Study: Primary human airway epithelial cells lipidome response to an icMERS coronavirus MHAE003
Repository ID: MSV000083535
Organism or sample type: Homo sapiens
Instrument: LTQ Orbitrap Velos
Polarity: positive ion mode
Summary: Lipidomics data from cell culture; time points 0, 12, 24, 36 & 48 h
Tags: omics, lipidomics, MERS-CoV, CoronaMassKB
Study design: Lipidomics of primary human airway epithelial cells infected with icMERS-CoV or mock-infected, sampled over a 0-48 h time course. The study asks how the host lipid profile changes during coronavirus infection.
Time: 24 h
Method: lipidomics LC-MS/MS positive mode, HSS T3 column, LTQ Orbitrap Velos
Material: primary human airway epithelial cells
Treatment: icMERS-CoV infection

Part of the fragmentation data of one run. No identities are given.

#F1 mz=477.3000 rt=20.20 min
363.3971 / 0.047
364.3982 / 0.229
365.3465 / 0.121
419.4047 / 0.066
420.4220 / 0.409
421.3948 / 1.000
422.2407 / 0.021
459.5070 / 0.093

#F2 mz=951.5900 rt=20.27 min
251.0415 / 0.039
276.9416 / 0.024
307.1077 / 0.206
308.1115 / 0.135
363.1717 / 0.796
364.1741 / 1.000
365.1767 / 0.263
402.4494 / 0.025
419.2317 / 0.211
420.2368 / 0.259
421.2408 / 0.103
439.7768 / 0.025
450.2001 / 0.030
564.2227 / 0.028
615.5262 / 0.030

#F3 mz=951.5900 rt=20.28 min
251.1373 / 0.082
252.1282 / 0.042
307.2396 / 0.126
308.2726 / 0.082
309.2755 / 0.035
363.3167 / 0.490
364.3354 / 0.495
365.3248 / 0.195
419.3930 / 0.442
420.3776 / 0.511
421.3911 / 0.186
475.4655 / 0.700
476.4915 / 1.000
477.4639 / 0.460
478.0896 / 0.033

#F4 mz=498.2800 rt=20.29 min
104.1068 / 0.035
184.0727 / 0.078
185.0763 / 0.029
235.0487 / 0.022
309.1226 / 0.019
385.1530 / 0.067
386.1558 / 0.029
397.3199 / 0.018
441.2152 / 0.811
442.2183 / 0.432
498.2805 / 1.000

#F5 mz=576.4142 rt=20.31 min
138.1507 / 0.149
391.4571 / 0.301
393.4534 / 0.607
436.5105 / 0.097
463.5023 / 0.614
464.4922 / 1.000
475.4514 / 0.821
476.4557 / 0.473
477.4236 / 0.964
489.5006 / 0.095
515.4841 / 0.094
517.3378 / 0.647
519.5289 / 0.108
520.3931 / 0.147
529.6137 / 0.085
530.5047 / 0.087
531.5358 / 0.118
541.5549 / 0.111
548.7397 / 0.108
557.6440 / 0.378
558.5685 / 0.900
559.4916 / 0.510

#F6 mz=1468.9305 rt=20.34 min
842.0396 / 0.119
894.6915 / 0.076
978.9960 / 0.241
992.8643 / 0.179
993.8827 / 0.609
994.8844 / 1.000
996.3977 / 0.214
1012.4803 / 0.140
1087.9785 / 0.086
1255.7435 / 0.110
1263.9468 / 0.074
1292.2533 / 0.136
1304.2493 / 0.069
1326.6941 / 0.073
1342.7141 / 0.172
1356.0383 / 0.179
1387.9561 / 0.311
1413.2273 / 0.169
1414.2592 / 0.235
1422.2269 / 0.359
1450.3156 / 0.110
1451.0836 / 0.070

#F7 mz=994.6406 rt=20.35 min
321.0818 / 0.051
487.5479 / 0.053
492.6685 / 0.036
520.6403 / 1.000
521.6885 / 0.054
531.5928 / 0.049
538.5691 / 0.041
572.5377 / 0.045
593.6241 / 0.095
727.5392 / 0.072
751.9489 / 0.069
865.3557 / 0.142
868.7006 / 0.092
877.7944 / 0.068
883.1329 / 0.062
914.5151 / 0.056
932.8879 / 0.061
941.0520 / 0.047
946.0415 / 0.055
959.9613 / 0.088
976.8921 / 0.081
978.0651 / 0.243

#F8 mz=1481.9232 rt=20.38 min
463.8531 / 0.037
490.5116 / 0.030
535.2132 / 0.066
691.5765 / 0.020
781.1263 / 0.067
845.3136 / 0.030
899.0481 / 0.042
906.8544 / 0.025
923.1127 / 0.034
1007.7179 / 0.114
1008.7778 / 1.000
1036.6100 / 0.040
1227.6655 / 0.033
1230.7075 / 0.040
1360.6051 / 0.022
1384.3213 / 0.062
1427.4374 / 0.034
1465.3784 / 0.127

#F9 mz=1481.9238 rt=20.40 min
640.3003 / 0.021
945.8512 / 0.101
952.6903 / 0.031
1005.9429 / 0.294
1006.8821 / 0.203
1007.7996 / 1.000
1011.1190 / 0.028
1138.9940 / 0.038
1271.6488 / 0.025
1317.1259 / 0.051
1346.2168 / 0.092
1359.3025 / 0.034
1401.1438 / 0.051
1435.0143 / 0.048
1452.1960 / 0.034

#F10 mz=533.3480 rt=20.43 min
247.7999 / 0.060
267.2933 / 0.072
269.3211 / 0.138
374.3676 / 0.108
391.4586 / 0.352
417.3752 / 0.112
419.9819 / 0.182
420.6875 / 0.520
434.4552 / 0.113
471.8335 / 0.061
473.3610 / 0.139
474.5363 / 0.112
475.7111 / 0.134
476.4709 / 0.395
477.5275 / 0.722
491.7694 / 0.153
500.5965 / 0.065
503.7564 / 0.145
514.7145 / 0.163
515.6671 / 1.000
516.5223 / 0.178
525.5202 / 0.080

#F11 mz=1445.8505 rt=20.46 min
859.8077 / 0.023
915.9680 / 0.024
930.5089 / 0.039
933.8999 / 0.022
971.8856 / 0.367
989.8923 / 0.042
1023.8641 / 0.038
1036.2383 / 0.070
1049.8878 / 0.030
1097.3937 / 0.028
1139.0797 / 0.028
1239.5104 / 0.021
1240.1459 / 0.043
1252.6948 / 0.021
1328.0803 / 0.034
1334.3223 / 0.066
1390.2191 / 1.000
1407.8029 / 0.067
1410.8385 / 0.044
1414.1581 / 0.076

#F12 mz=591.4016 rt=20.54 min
117.1305 / 0.196
128.1366 / 0.228
135.8522 / 0.222
135.8709 / 0.178
138.1277 / 0.728
161.9917 / 0.173
192.0707 / 0.197
252.8751 / 0.181
261.2320 / 0.161
277.0606 / 0.180
283.2487 / 0.175
290.7321 / 0.194
363.1652 / 0.225
385.7974 / 0.195
394.3268 / 0.553
434.3904 / 0.176
479.3544 / 1.000

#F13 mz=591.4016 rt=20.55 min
393.3965 / 0.053
479.5288 / 0.129
531.6240 / 0.023
533.4771 / 1.000
534.4155 / 0.022
573.6714 / 0.049
574.6758 / 0.022

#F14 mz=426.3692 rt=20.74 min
255.3156 / 0.071
269.1409 / 0.072
285.1235 / 0.043
296.7006 / 0.048
321.3745 / 0.048
325.3682 / 0.085
328.4055 / 0.052
370.3937 / 0.125
380.6741 / 0.107
407.8077 / 0.129
409.4976 / 1.000
410.5005 / 0.060

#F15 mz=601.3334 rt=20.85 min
416.4130 / 0.063
429.3082 / 0.038
460.6798 / 0.134
462.7190 / 0.102
471.3724 / 0.038
486.6796 / 0.048
502.8623 / 0.041
525.6721 / 0.053
527.5994 / 0.078
541.5898 / 0.093
543.6705 / 0.086
544.6476 / 0.079
545.6294 / 0.048
557.6891 / 0.057
565.6794 / 0.080
566.6591 / 0.055
569.6960 / 0.054
582.6971 / 0.163
583.6478 / 1.000
584.6302 / 0.382
590.1051 / 0.193
593.1381 / 0.120

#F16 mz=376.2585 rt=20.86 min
123.1509 / 0.106
291.3484 / 0.054
293.3629 / 0.377
301.3439 / 0.062
302.3787 / 0.153
303.3699 / 0.040
304.2381 / 0.039
320.3981 / 0.177
333.3614 / 0.043
340.6642 / 0.063
343.4222 / 0.037
347.8381 / 0.046
358.4362 / 1.000
359.4015 / 0.259

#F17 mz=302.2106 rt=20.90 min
105.1136 / 0.161
145.9653 / 0.233
149.0468 / 0.402
150.1617 / 0.170
182.8425 / 0.271
204.2136 / 0.237
217.2026 / 0.528
218.2501 / 0.590
232.2607 / 0.196
233.2408 / 0.173
244.2676 / 0.209
255.0670 / 1.000
258.3141 / 0.383
260.1899 / 0.260
276.1858 / 0.387
285.2751 / 0.518

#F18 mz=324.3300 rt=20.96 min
137.1716 / 0.141
142.1434 / 0.103
154.1861 / 0.139
184.1760 / 0.433
222.2534 / 0.104
226.2666 / 1.000
279.2844 / 0.296
280.8478 / 0.310
283.2663 / 0.137
289.3257 / 0.296
297.3701 / 0.172

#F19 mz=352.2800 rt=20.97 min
163.1539 / 1.000
163.8725 / 0.090
208.1032 / 0.142
210.2575 / 0.043
212.2042 / 0.055
223.2729 / 0.040
226.2596 / 0.046
229.2771 / 0.020
230.2613 / 0.042
240.2863 / 0.112
292.3621 / 0.033
320.3967 / 0.023

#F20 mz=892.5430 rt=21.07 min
229.1642 / 0.176
271.0422 / 1.000
283.3152 / 0.071
309.3347 / 0.056
343.3631 / 0.074
385.0687 / 0.218
403.3878 / 0.058
457.3974 / 0.089
499.3561 / 0.139
544.4633 / 0.127
571.4510 / 0.082
573.5475 / 0.053
613.4587 / 0.056
679.5829 / 0.844
685.5858 / 0.052
687.5739 / 0.062
729.4919 / 0.060
801.6641 / 0.057
842.6958 / 0.060
843.6667 / 0.298
874.9283 / 0.105
875.7955 / 0.179

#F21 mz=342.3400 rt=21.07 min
149.0593 / 0.020
282.3152 / 0.027
299.3127 / 0.150
300.3247 / 0.049
324.3250 / 1.000
342.3416 / 0.327

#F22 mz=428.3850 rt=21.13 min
209.1588 / 0.032
269.2237 / 0.092
285.2252 / 0.435
299.3044 / 0.033
306.3584 / 0.048
319.0348 / 0.069
319.7840 / 0.031
326.2891 / 0.047
328.3625 / 0.032
341.3368 / 0.144
355.4167 / 0.042
356.4354 / 0.053
370.4313 / 0.107
381.2342 / 0.036
383.4675 / 0.475
384.3856 / 0.068
393.4203 / 0.105
396.4825 / 0.083
400.4256 / 0.033
410.4419 / 1.000
411.4480 / 0.693
419.0095 / 0.029

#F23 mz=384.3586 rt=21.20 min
175.1624 / 0.041
227.1915 / 0.081
244.2906 / 0.035
255.2766 / 0.054
325.3759 / 0.028
328.3948 / 0.061
337.3974 / 0.067
338.3778 / 0.046
339.4104 / 0.220
348.3689 / 0.099
365.6518 / 0.047
366.4528 / 1.000
367.3810 / 0.368

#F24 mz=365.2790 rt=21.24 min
109.1392 / 0.467
123.1634 / 0.754
163.2133 / 0.432
165.0909 / 0.546
167.2165 / 0.149
179.1579 / 0.203
223.1103 / 0.302
243.2909 / 0.673
281.3394 / 0.167
295.3692 / 0.741
309.3340 / 1.000
323.3973 / 0.537

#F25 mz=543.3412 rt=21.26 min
284.2092 / 0.061
379.4658 / 0.055
441.4666 / 0.063
449.7107 / 0.085
453.4407 / 0.074
467.5313 / 0.071
482.7676 / 0.086
483.5849 / 0.086
485.5245 / 0.395
486.6846 / 0.140
487.5052 / 0.328
497.3174 / 0.123
500.6572 / 0.088
507.6767 / 0.134
508.6534 / 0.115
511.6575 / 0.134
513.5287 / 0.075
524.6422 / 0.205
525.5883 / 1.000
526.6581 / 0.174
531.9144 / 0.094
535.1263 / 0.070

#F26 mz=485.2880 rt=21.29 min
133.1306 / 1.000
138.9894 / 0.056
147.1313 / 0.090
151.1868 / 0.040
153.1556 / 0.040
169.1910 / 0.185
187.1797 / 0.069
279.2669 / 0.037
285.3029 / 0.046
303.2870 / 0.047
315.2533 / 0.045
333.2622 / 0.163
335.3038 / 0.096
351.2907 / 0.399
363.3535 / 0.037
421.5165 / 0.056
429.4242 / 0.084
439.5025 / 0.067
440.4874 / 0.042
441.4032 / 0.052
467.5484 / 0.264
468.5524 / 0.042

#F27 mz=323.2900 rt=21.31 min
109.0944 / 0.086
123.1285 / 0.107
145.0939 / 0.030
151.1575 / 0.042
183.0909 / 0.041
189.2152 / 0.030
195.2234 / 0.029
197.1660 / 0.037
201.2230 / 0.118
211.2339 / 0.032
223.2721 / 0.030
239.2298 / 0.085
247.2655 / 0.040
249.3075 / 0.048
263.2750 / 0.052
265.3079 / 0.261
267.2890 / 0.131
277.3145 / 0.089
291.3380 / 0.138
295.3256 / 0.033
305.3345 / 1.000
306.2939 / 0.044

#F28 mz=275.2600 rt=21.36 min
89.1186 / 0.235
107.1278 / 1.000
135.1729 / 0.058
149.1093 / 0.130
151.0917 / 0.040
163.2082 / 0.086
177.2189 / 0.066
189.2413 / 0.042
191.2405 / 0.560
201.1984 / 0.031
205.2382 / 0.114
233.2776 / 0.031
257.3156 / 0.300

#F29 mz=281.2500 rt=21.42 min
111.1411 / 0.097
112.1217 / 0.062
125.1355 / 0.066
137.1357 / 0.095
151.1703 / 0.097
164.2001 / 0.059
165.1985 / 0.078
169.1945 / 0.091
179.2265 / 0.122
180.1993 / 0.098
192.2036 / 0.073
193.2277 / 0.062
197.2041 / 0.082
206.2537 / 0.117
207.1794 / 0.161
211.2341 / 0.065
223.2600 / 0.083
224.2458 / 0.078
225.2438 / 0.077
235.2858 / 0.118
245.2669 / 0.219
263.3207 / 1.000

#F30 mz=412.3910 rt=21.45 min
148.9972 / 0.077
163.1756 / 0.113
184.9706 / 0.224
272.2676 / 0.127
309.3833 / 0.423
350.4214 / 0.085
352.4269 / 0.484
353.4171 / 0.115
367.4534 / 1.000
375.6840 / 0.065
393.4780 / 0.392

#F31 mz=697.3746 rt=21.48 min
255.2836 / 0.140
256.2486 / 0.040
599.7687 / 0.037
610.6750 / 0.022
637.6636 / 0.035
639.4747 / 1.000
640.5836 / 0.029
678.7966 / 0.027
679.6838 / 0.228
680.6176 / 0.105

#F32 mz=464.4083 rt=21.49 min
100.0755 / 0.014
156.1379 / 0.023
197.1505 / 0.156
223.1660 / 0.024
263.1969 / 0.020
309.2753 / 0.197
335.2910 / 0.022
352.2810 / 0.678
464.4058 / 1.000

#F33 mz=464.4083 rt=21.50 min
197.1852 / 0.057
223.2104 / 0.021
309.3853 / 0.355
335.4119 / 0.022
352.4107 / 1.000
445.5310 / 0.077
446.5406 / 0.153
447.3631 / 0.096

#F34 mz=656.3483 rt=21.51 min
464.6520 / 0.070
503.5785 / 0.127
541.7038 / 0.114
543.6833 / 0.113
544.5864 / 0.430
570.6226 / 0.320
571.6577 / 0.140
580.8729 / 0.068
581.5402 / 0.217
583.7477 / 0.066
593.6493 / 0.112
595.7383 / 0.123
596.6946 / 0.112
597.6197 / 0.164
598.6579 / 0.219
600.6265 / 0.115
610.7054 / 0.336
611.6196 / 0.698
626.7242 / 0.100
637.6589 / 0.092
638.7278 / 0.455
639.5969 / 1.000

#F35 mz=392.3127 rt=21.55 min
113.1106 / 0.021
123.1596 / 0.025
149.0781 / 0.041
150.1040 / 0.052
178.1243 / 0.034
192.1770 / 0.044
220.2584 / 0.349
248.2948 / 0.030
250.2989 / 1.000
251.1871 / 0.035
262.3221 / 0.169
263.2910 / 0.035
275.3270 / 0.031
276.3372 / 0.297
277.2828 / 0.052
278.3496 / 0.030
280.3388 / 0.039
290.3270 / 0.151
308.3585 / 0.153
336.3764 / 0.043
337.2617 / 0.023

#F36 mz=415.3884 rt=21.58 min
128.1260 / 0.111
142.1701 / 0.343
142.8488 / 0.055
175.1867 / 0.037
193.2441 / 0.053
211.1703 / 0.043
226.2767 / 0.194
240.2769 / 0.045
289.3513 / 0.060
327.3038 / 0.038
337.2748 / 0.065
351.7232 / 0.109
355.3728 / 0.055
357.3348 / 0.049
359.3192 / 0.763
369.3409 / 0.095
370.3899 / 0.096
371.3896 / 0.048
373.4560 / 0.043
396.4492 / 0.153
397.4553 / 1.000
398.4550 / 0.171

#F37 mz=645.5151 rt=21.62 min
396.4371 / 0.065
433.5302 / 0.088
472.7134 / 0.024
508.6167 / 0.097
519.7150 / 0.025
532.7172 / 0.038
533.6274 / 0.676
534.6642 / 0.020
545.7839 / 0.042
559.6647 / 0.030
573.7861 / 0.021
587.7529 / 0.024
589.6226 / 0.052
600.6843 / 0.041
601.7660 / 1.000
602.6548 / 0.038
614.7523 / 0.037
615.7681 / 0.048
626.7330 / 0.025
627.6681 / 0.108
628.6689 / 0.028

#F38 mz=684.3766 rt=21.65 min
149.0444 / 0.032
181.0254 / 0.041
197.0720 / 0.044
221.0835 / 0.035
225.0422 / 0.037
235.1241 / 0.053
253.1342 / 0.035
313.1192 / 0.054
341.0168 / 0.054
355.0686 / 0.071
359.0275 / 0.126
369.1814 / 0.605
377.0899 / 0.067
387.1921 / 0.039
429.0878 / 0.043
433.1523 / 0.183
527.1940 / 0.058
555.2631 / 0.049
583.2562 / 0.243
611.3243 / 0.786
621.3082 / 0.061
639.3190 / 1.000

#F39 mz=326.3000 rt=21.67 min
298.3097 / 1.000
326.3044 / 0.841

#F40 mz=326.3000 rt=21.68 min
153.1052 / 0.031
155.1906 / 0.023
183.2339 / 0.028
211.2639 / 0.032
238.2955 / 0.038
269.2779 / 0.052
270.1951 / 0.027
299.1501 / 1.000

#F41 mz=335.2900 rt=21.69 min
95.1262 / 0.801
109.1291 / 0.811
121.1334 / 0.222
123.1606 / 1.000
135.1270 / 0.311
149.1595 / 0.621
151.1871 / 0.714
165.1558 / 0.726
173.1658 / 0.210
179.1614 / 0.706
181.2191 / 0.283
189.2297 / 0.346
191.1714 / 0.462
195.2183 / 0.516
203.2057 / 0.316
209.2057 / 0.430
223.2696 / 0.509
233.2878 / 0.422
235.2978 / 0.414
237.2985 / 0.683
265.3347 / 0.757
300.3446 / 0.328

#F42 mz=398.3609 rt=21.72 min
203.1946 / 0.032
204.2550 / 0.022
276.3105 / 0.041
353.4151 / 0.114
356.3769 / 0.028
362.4093 / 0.029
366.3868 / 0.070
379.4450 / 0.072
380.4412 / 1.000
381.3647 / 0.169

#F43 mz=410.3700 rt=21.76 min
191.1951 / 0.120
195.1964 / 0.138
225.2282 / 0.114
241.2935 / 0.320
279.3319 / 0.229
280.3267 / 0.216
349.8520 / 0.146
353.4380 / 1.000

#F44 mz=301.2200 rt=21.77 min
83.1177 / 0.115
119.1036 / 0.024
121.1416 / 0.057
133.1595 / 0.060
147.1020 / 0.039
149.1959 / 0.121
153.1967 / 0.173
175.2025 / 0.141
175.9242 / 0.021
188.1474 / 0.020
201.2579 / 0.299
203.2570 / 0.123
217.2361 / 1.000
217.8599 / 0.180
219.2613 / 0.072
231.2746 / 0.106
239.1435 / 0.022
255.3087 / 0.179
259.2994 / 0.092
284.3488 / 0.063

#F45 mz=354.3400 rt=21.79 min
97.1328 / 0.236
125.0000 / 0.177
139.1331 / 0.119
175.2017 / 1.000
179.1145 / 0.159
207.1841 / 0.135
221.2469 / 0.141
241.2961 / 0.161
267.3096 / 0.262
280.3308 / 0.144
281.3377 / 0.147
295.2984 / 0.097

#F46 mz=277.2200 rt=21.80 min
109.1013 / 0.062
135.1620 / 0.214
137.1570 / 0.177
149.1147 / 0.215
151.1689 / 0.473
155.1903 / 0.047
161.1565 / 0.040
163.1713 / 0.101
165.2071 / 0.107
175.1988 / 0.275
177.2014 / 0.267
179.2087 / 0.141
189.1993 / 0.431
193.2264 / 0.279
203.1998 / 0.271
205.2560 / 0.385
207.2551 / 0.108
217.2266 / 0.055
221.2395 / 0.185
235.2785 / 0.054
259.3075 / 1.000
260.0191 / 0.119

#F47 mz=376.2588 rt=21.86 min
123.0549 / 0.049
135.0427 / 0.033
151.1901 / 0.073
163.2071 / 0.038
179.1519 / 0.048
217.2722 / 0.032
231.1665 / 0.054
232.2935 / 0.039
234.2847 / 0.031
247.2999 / 0.074
287.3158 / 0.060
292.3378 / 0.046
293.2983 / 0.254
306.2843 / 0.046
315.3436 / 0.031
318.3372 / 0.046
319.3857 / 0.095
320.3392 / 0.108
334.6509 / 0.151
357.4381 / 0.176
358.4160 / 1.000
359.3467 / 0.220

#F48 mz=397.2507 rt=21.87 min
197.2395 / 0.029
203.2023 / 0.052
211.2628 / 0.021
239.2811 / 0.031
271.3145 / 0.029
287.2594 / 0.234
323.3319 / 0.036
341.3534 / 0.088
355.4299 / 0.058
361.4150 / 0.083
365.4066 / 0.672
379.4502 / 1.000

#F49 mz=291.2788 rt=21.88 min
110.0829 / 0.085
121.0958 / 0.184
123.1116 / 0.747
135.1057 / 1.000
135.8433 / 0.131
175.2152 / 0.260
193.2321 / 0.339
203.2581 / 0.545
205.2574 / 0.544
220.2476 / 0.100
236.0983 / 0.142
247.2821 / 0.189
250.0704 / 0.104
274.0795 / 0.715

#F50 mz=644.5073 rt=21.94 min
307.3556 / 0.114
334.3931 / 0.064
432.5043 / 0.093
458.5176 / 0.066
462.5511 / 0.069
488.5511 / 0.183
490.5396 / 0.415
491.5514 / 0.073
507.5723 / 0.101
514.6543 / 0.075
531.5671 / 0.283
532.5376 / 1.000
557.6625 / 0.060
558.6183 / 0.108
570.6780 / 0.065
571.6101 / 0.145
572.6575 / 0.109
585.6718 / 0.088
600.6906 / 0.812
614.6981 / 0.065
626.6746 / 0.118
629.6823 / 0.103

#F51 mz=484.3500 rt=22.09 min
104.1068 / 1.000
105.1100 / 0.297
124.9994 / 0.074
184.0727 / 0.304
185.0765 / 0.101
186.0772 / 0.043

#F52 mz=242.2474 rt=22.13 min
95.1177 / 0.103
114.1049 / 0.074
123.1557 / 0.040
126.0832 / 0.034
127.0152 / 0.022
140.0801 / 0.077
142.1401 / 0.072
151.1922 / 0.022
158.1794 / 0.137
183.0681 / 0.034
199.0373 / 0.024
206.2545 / 0.221
208.2009 / 0.067
210.2590 / 0.077
223.2282 / 0.077
225.1458 / 1.000

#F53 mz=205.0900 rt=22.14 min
107.1250 / 0.051
109.1322 / 0.241
110.0941 / 0.027
121.1491 / 0.141
123.1656 / 0.066
126.0925 / 0.025
135.1154 / 1.000
135.8535 / 0.095
147.1202 / 0.065
149.0637 / 0.708
160.9633 / 0.025
161.9471 / 0.046
163.1978 / 0.437

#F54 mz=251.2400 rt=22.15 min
69.0838 / 0.078
107.1373 / 0.161
113.1050 / 0.098
117.1309 / 0.041
121.1180 / 0.138
123.1567 / 0.564
125.1555 / 0.211
135.0796 / 0.137
139.1473 / 0.143
154.1875 / 0.545
155.2009 / 0.056
165.9765 / 0.026
167.1865 / 1.000
175.2078 / 0.058
180.1560 / 0.039
181.2306 / 0.100
192.2444 / 0.028
193.2376 / 0.349
195.2156 / 0.103
205.2603 / 0.056
223.2126 / 0.046
234.2689 / 0.212

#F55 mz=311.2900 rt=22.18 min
81.0847 / 0.021
95.0923 / 0.055
97.0962 / 0.060
109.1395 / 0.128
121.0823 / 0.055
123.1395 / 0.151
125.0867 / 0.037
127.0771 / 0.045
135.1000 / 0.047
155.1487 / 0.025
163.2080 / 0.054
169.2029 / 0.036
177.1813 / 0.077
191.2251 / 0.186
199.2101 / 0.035
209.2355 / 0.036
249.2249 / 0.026
255.1321 / 0.073
283.3065 / 0.032
293.3583 / 1.000
294.0488 / 0.090

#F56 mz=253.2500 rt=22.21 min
123.1351 / 0.099
137.1653 / 0.087
138.1550 / 0.336
141.1751 / 0.094
151.1613 / 0.135
153.2020 / 0.104
155.1988 / 0.028
179.2268 / 0.045
181.2301 / 0.455
181.9767 / 0.027
193.1823 / 0.047
195.1964 / 0.146
211.1480 / 0.076
235.2953 / 1.000

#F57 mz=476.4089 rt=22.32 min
209.1508 / 0.005
321.2760 / 0.009
364.2816 / 0.114
365.2850 / 0.023
476.4071 / 1.000

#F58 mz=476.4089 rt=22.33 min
208.2668 / 0.050
210.2205 / 0.027
236.2464 / 0.031
365.3811 / 1.000
366.1209 / 0.069
458.5580 / 0.035
459.5323 / 0.033

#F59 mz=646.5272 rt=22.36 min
138.1272 / 0.013
156.1378 / 0.025
184.0727 / 0.024
379.2678 / 0.144
380.2726 / 0.157
423.2825 / 0.013
432.3365 / 0.014
491.3924 / 0.271
492.3971 / 0.554
493.4090 / 0.019
518.4030 / 0.015
519.4121 / 0.051
534.3990 / 0.149
535.4039 / 0.299
543.4596 / 0.030
544.4617 / 0.059
630.5272 / 0.028
632.5004 / 0.025
646.5228 / 1.000

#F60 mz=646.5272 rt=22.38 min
379.3853 / 0.164
380.3913 / 0.148
476.6567 / 0.028
477.5568 / 0.037
490.7224 / 0.033
491.5428 / 0.893
492.5449 / 1.000
493.5479 / 0.076
517.5647 / 0.032
519.5869 / 0.087
533.6547 / 0.056
534.5552 / 0.586
535.5621 / 0.690
543.6218 / 0.063
544.6044 / 0.072
545.6456 / 0.029
557.6447 / 0.089
589.5942 / 0.029
629.6901 / 0.120
630.6941 / 0.352
631.6599 / 0.045
632.7690 / 0.030

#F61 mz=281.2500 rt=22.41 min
71.1053 / 0.025
109.1269 / 0.049
111.1356 / 0.039
126.9968 / 0.043
137.1329 / 0.097
151.1537 / 0.122
155.1627 / 0.069
163.2047 / 0.031
165.2042 / 0.101
169.1779 / 0.096
183.2238 / 0.111
197.1941 / 0.162
205.2208 / 0.027
207.2552 / 0.196
211.2504 / 0.099
225.2846 / 0.099
236.1363 / 0.032
245.3090 / 0.158
246.2956 / 0.062
263.3323 / 1.000
264.3079 / 0.195

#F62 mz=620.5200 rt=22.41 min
353.4067 / 0.027
396.3812 / 0.284
508.5634 / 1.000
509.1958 / 0.061
565.3805 / 0.050
611.7006 / 0.166

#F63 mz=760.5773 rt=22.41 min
97.1010 / 0.021
117.0907 / 0.053
124.9995 / 0.023
131.0699 / 0.020
133.0855 / 0.361
177.1116 / 0.101
184.0728 / 1.000
647.4845 / 0.023
648.4899 / 0.025
